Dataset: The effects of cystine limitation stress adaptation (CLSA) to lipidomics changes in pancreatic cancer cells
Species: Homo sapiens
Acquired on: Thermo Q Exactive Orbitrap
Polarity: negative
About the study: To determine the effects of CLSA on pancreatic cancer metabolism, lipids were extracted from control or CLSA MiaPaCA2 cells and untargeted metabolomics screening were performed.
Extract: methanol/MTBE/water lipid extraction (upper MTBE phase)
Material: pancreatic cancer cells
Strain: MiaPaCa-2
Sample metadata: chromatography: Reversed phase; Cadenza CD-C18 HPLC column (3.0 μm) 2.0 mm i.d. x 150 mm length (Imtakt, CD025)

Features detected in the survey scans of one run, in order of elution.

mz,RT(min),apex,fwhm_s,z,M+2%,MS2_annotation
829.583,19.65,1.5e6,10,-,-,
776.565,19.68,1.5e7,14,1,-,C45H80NO7P [M-H]-
702.512,19.74,8.6e6,16,1,14,
672.500,19.74,6.2e6,14,1,-,
788.586,19.78,3.2e7,11,1,11,
826.602,19.78,7.6e5,18,-,-,
868.615,19.78,7.1e5,14,1,-,
786.534,19.84,8.3e6,16,1,16,
778.568,19.84,5.3e6,14,1,-,
700.533,19.84,2.1e6,11,1,-,C39H76NO7P [M-H]-
906.628,19.84,1.2e6,11,1,-,
818.535,19.84,7.2e5,21,1,-,
792.522,19.84,7.1e5,11,-,-,
882.620,19.84,6.3e5,8,-,-,
724.532,19.88,1.0e8,12,1,11,C41H76NO7P [M-H]-
582.512,19.88,9.9e7,12,1,8,
750.550,19.88,9.4e7,15,1,13,
792.558,19.88,7.2e6,15,1,18,
536.502,19.88,1.3e6,9,-,-,Cer 34:1;O2; C34H67NO3 [M-H]-
1262.044,19.88,8.7e5,7,-,-,
215.011,19.88,7.0e5,26,-,-,
650.501,19.88,6.2e5,15,-,-,
754.544,19.92,1.0e6,14,1,-,
840.618,19.95,1.2e6,10,1,-,
898.585,19.95,9.9e5,12,1,-,
875.571,19.95,7.2e5,19,1,-,
830.596,19.99,1.4e8,16,1,14,
608.527,19.99,8.9e5,9,-,-,
699.499,19.99,7.1e5,12,1,-,
790.545,20.02,2.3e7,9,1,-,C45H78NO8P [M-H]-
887.572,20.02,9.2e6,9,1,15,
766.545,20.02,4.6e6,11,1,14,
854.598,20.04,9.6e6,9,1,-,C47H85NO10P-
880.614,20.04,2.0e6,9,1,-,
698.517,20.10,2.5e6,14,1,-,C39H74NO7P [M-H]-
728.528,20.10,8.2e5,14,-,-,PE 35:2; C40H76NO8P [M-H]-
804.581,20.13,4.3e8,16,1,13,
812.549,20.13,3.8e6,10,1,-,
814.601,20.13,2.7e6,17,1,10,
674.518,20.13,2.3e6,13,1,-,C37H74NO7P [M-H]-
